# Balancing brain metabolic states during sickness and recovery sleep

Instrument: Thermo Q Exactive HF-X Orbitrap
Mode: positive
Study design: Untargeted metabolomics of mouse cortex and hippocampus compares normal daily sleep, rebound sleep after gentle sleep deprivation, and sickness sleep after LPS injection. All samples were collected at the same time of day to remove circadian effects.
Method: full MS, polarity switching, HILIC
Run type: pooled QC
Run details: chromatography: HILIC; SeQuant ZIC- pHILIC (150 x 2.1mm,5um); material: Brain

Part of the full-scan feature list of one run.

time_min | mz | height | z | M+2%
10.06 | 294.9377 | 3.4e5 | - | -
10.06 | 481.8839 | 3.4e5 | - | -
10.06 | 620.7991 | 2.7e5 | - | -
10.06 | 599.8352 | 2.7e5 | - | -
10.08 | 81.0334 | 1.3e6 | - | -
10.08 | 400.9001 | 1.2e6 | - | -
10.08 | 400.9696 | 3.8e5 | - | -
10.08 | 556.7928 | 3.3e5 | - | -
10.08 | 654.7694 | 3.3e5 | - | -
10.08 | 641.9345 | 3.1e5 | - | -
10.08 | 414.8832 | 3.1e5 | - | -
10.08 | 85.0284 | 2.6e5 | - | -
10.08 | 422.0353 | 2.6e5 | - | -
10.10 | 274.9477 | 8.4e5 | - | -
10.10 | 438.8418 | 6.6e5 | - | -
10.10 | 127.0389 | 5.4e5 | - | -
10.10 | 494.8467 | 4.7e5 | - | -
10.10 | 120.9660 | 3.5e5 | - | -
10.10 | 155.1066 | 3.0e5 | - | -
10.12 | 203.0525 | 3.6e6 | 1 | -
10.12 | 137.0141 | 1.4e6 | - | -
10.12 | 244.0790 | 6.1e5 | - | -
10.12 | 383.1155 | 5.5e5 | - | -
10.12 | 141.0212 | 5.0e5 | - | -
10.12 | 540.8332 | 3.2e5 | - | -
10.12 | 353.9201 | 2.7e5 | - | -
10.12 | 171.0052 | 2.5e5 | - | -
10.12 | 205.0817 | 2.5e5 | - | -
10.13 | 176.0553 | 2.7e6 | - | -
10.13 | 336.8936 | 1.9e6 | - | -
10.13 | 437.1330 | 1.1e6 | 1 | -
10.13 | 408.9474 | 3.3e5 | - | -
10.15 | 216.0865 | 1.1e6 | 1 | -
10.15 | 256.9275 | 1.0e6 | - | -
10.15 | 285.1205 | 9.1e5 | - | -
10.15 | 402.0556 | 5.8e5 | - | -
10.15 | 382.9589 | 3.2e5 | - | -
10.15 | 417.9586 | 3.0e5 | - | -
10.17 | 132.0767 | 4.3e6 | - | -
10.17 | 144.1018 | 1.5e6 | - | -
10.17 | 278.0632 | 8.2e5 | - | -
10.17 | 212.1203 | 5.2e5 | - | -
10.17 | 310.9706 | 3.8e5 | - | -
10.17 | 319.9819 | 3.1e5 | - | -
10.19 | 109.0284 | 2.2e6 | 1 | -
10.19 | 562.1541 | 9.8e5 | 1 | -
10.19 | 283.0185 | 8.7e5 | - | -
10.19 | 482.1972 | 3.4e5 | - | -
10.19 | 255.0028 | 3.2e5 | - | -
10.21 | 114.0661 | 4.6e6 | - | -
10.21 | 128.1069 | 3.1e6 | - | -
10.21 | 245.9917 | 3.6e5 | - | -
10.21 | 116.1069 | 3.4e5 | - | -
10.23 | 144.1018 | 2.5e6 | 1 | -
10.23 | 588.0860 | 3.5e5 | - | -
10.23 | 84.0807 | 3.4e5 | - | -
10.25 | 324.0586 | 5.6e6 | 1 | -
10.25 | 112.0504 | 3.6e6 | 1 | -
10.25 | 623.0305 | 3.9e5 | - | -
10.25 | 219.1338 | 3.8e5 | - | -
10.27 | 268.1023 | 1.2e6 | 1 | -
10.27 | 346.0405 | 8.7e5 | - | -
10.27 | 484.1158 | 5.6e5 | 1 | -
10.27 | 469.0489 | 4.2e5 | - | -
10.27 | 88.0215 | 3.1e5 | - | -
10.28 | 223.0745 | 4.9e6 | 1 | 3
10.30 | 114.0661 | 4.4e6 | - | -
10.32 | 191.0661 | 1.1e6 | - | -
10.34 | 176.9615 | 1.6e6 | - | -
10.34 | 316.9038 | 4.7e5 | - | -
10.34 | 193.9880 | 2.8e5 | - | -
10.36 | 243.0262 | 1.5e6 | 1 | -
10.36 | 219.0051 | 1.2e6 | - | -
10.36 | 261.0366 | 7.7e5 | - | -
10.36 | 237.0156 | 7.4e5 | - | -
10.36 | 313.0289 | 4.2e5 | - | -
10.36 | 273.0366 | 4.0e5 | - | -
10.36 | 225.0156 | 2.6e5 | - | -
10.40 | 114.0662 | 5.3e6 | - | -
10.40 | 193.9977 | 3.0e6 | - | -
10.40 | 303.0471 | 1.5e6 | 1 | -
10.40 | 343.0395 | 3.4e5 | - | -
10.44 | 589.0435 | 9.9e5 | 1 | -
10.44 | 426.9909 | 6.9e5 | - | -
10.44 | 502.9857 | 4.7e5 | - | -
10.44 | 665.0382 | 3.9e5 | - | -
10.44 | 809.0107 | 2.5e5 | - | -
10.45 | 194.0845 | 4.6e6 | - | -
10.45 | 584.0882 | 2.6e6 | 1 | -
10.45 | 132.1019 | 2.1e6 | - | -
10.45 | 580.9727 | 9.0e5 | - | -
10.45 | 97.0284 | 7.7e5 | - | -
10.47 | 122.0811 | 3.5e6 | - | -
10.49 | 291.1296 | 2.9e6 | 1 | -
10.49 | 262.0503 | 4.1e5 | - | -
10.51 | 152.0567 | 5.5e6 | - | -
10.51 | 346.1257 | 5.5e5 | - | -
10.53 | 529.9845 | 1.1e6 | 1 | -
10.53 | 212.0893 | 5.4e5 | - | -
10.53 | 212.0686 | 3.9e5 | - | -
